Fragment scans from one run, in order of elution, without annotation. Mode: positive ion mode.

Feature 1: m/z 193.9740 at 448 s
strong (>30%): 58.066 111.969 130.017 135.044 141.971 170.973
medium (5-30%): 70.942 112.006 129.980 142.111 142.979 149.060 166.122 170.960

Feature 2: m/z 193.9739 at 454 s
strong (>30%): 58.066 111.969 130.017 135.044
medium (5-30%): 112.006 124.075 129.979 141.971 142.979 152.948 170.973

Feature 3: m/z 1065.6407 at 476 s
strong (>30%): 126.022
medium (5-30%): 161.133 208.063 319.243 337.254 355.263 462.268 480.277
weak (<5%): 104.070 159.117 173.828 173.976 200.249 516.298 745.997

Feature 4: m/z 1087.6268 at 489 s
strong (>30%): 148.004
medium (5-30%): 91.886 502.259 520.271 538.282 672.754
weak (<5%): 159.839 216.980 220.252 484.243 695.508

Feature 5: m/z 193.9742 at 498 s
strong (>30%): 111.968 130.017 135.044 170.974
medium (5-30%): 58.066 70.942 112.006 141.971 142.979 149.060 170.961
weak (<5%): 141.960 152.949 152.996 158.980

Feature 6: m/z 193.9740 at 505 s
strong (>30%): 111.968 130.017 135.044
medium (5-30%): 58.063 58.066 70.942 82.933 112.006 118.954 141.970 142.979 152.947 170.959 170.972 176.092

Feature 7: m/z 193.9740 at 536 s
strong (>30%): 111.968 130.017 135.044
medium (5-30%): 58.066 107.048 111.985 112.006 114.847 124.075 141.969 142.978 152.947 152.962 152.994 170.958 170.972
weak (<5%): 60.000

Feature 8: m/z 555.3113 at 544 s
strong (>30%): 148.004
medium (5-30%): 395.256 413.267 484.253 502.262 520.271 538.281
weak (<5%): 283.070 296.883 337.253 359.235

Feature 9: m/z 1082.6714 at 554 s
strong (>30%): 337.254 462.268
medium (5-30%): 126.022 159.117 208.065 209.132 227.143 227.180 319.242 480.281 498.290 516.299 533.325
weak (<5%): 91.887 135.117 161.157 189.196 199.150 211.149 213.164 241.195 1031.607

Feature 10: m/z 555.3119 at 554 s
strong (>30%): 148.004
medium (5-30%): 395.257 413.267 484.248 502.261 520.269 538.281
weak (<5%): 337.253 359.235 377.246

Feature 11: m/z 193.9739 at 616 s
strong (>30%): 111.968 130.017 135.044
medium (5-30%): 51.999 58.066 102.021 111.983 112.006 129.979 141.970 153.032 170.972 176.092

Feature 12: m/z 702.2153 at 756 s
strong (>30%): 73.047 91.058 223.064 225.043 226.952 285.010 299.062 355.071 359.029 371.101
medium (5-30%): 90.977 114.074 149.045 158.964 167.056 227.023 239.096 268.978 281.051 283.032 297.081 341.019 429.089
weak (<5%): 226.974 303.021 362.928 373.081 445.123

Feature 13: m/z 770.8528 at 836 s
strong (>30%): 90.977 158.964 226.952
medium (5-30%): 362.927 430.914

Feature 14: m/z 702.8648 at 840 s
strong (>30%): 90.977 158.964 226.952
medium (5-30%): 362.927
weak (<5%): 294.939 430.914

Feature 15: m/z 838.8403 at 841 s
strong (>30%): 90.977 158.964 226.952
medium (5-30%): 362.926 386.943 742.418
weak (<5%): 114.895

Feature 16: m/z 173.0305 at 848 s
strong (>30%): 122.019 132.004 150.014
medium (5-30%): 99.003 104.009 173.030
weak (<5%): 90.977 131.930 145.036 149.941

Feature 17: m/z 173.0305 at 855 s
strong (>30%): 122.019 132.004 150.014
medium (5-30%): 99.003 104.009 173.031
weak (<5%): 80.993 131.930 145.035 149.941

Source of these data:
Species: Mus musculus
MS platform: Q Exactive
Preparation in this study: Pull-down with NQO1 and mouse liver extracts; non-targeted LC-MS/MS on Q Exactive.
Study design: Functional metabolomics screen for NQO1 substrates using pull-down assays of recombinant NQO1 with mouse liver extracts. Runs include pull-downs, control pull-downs, blanks and pooled QC samples.
Material: liver extract
Data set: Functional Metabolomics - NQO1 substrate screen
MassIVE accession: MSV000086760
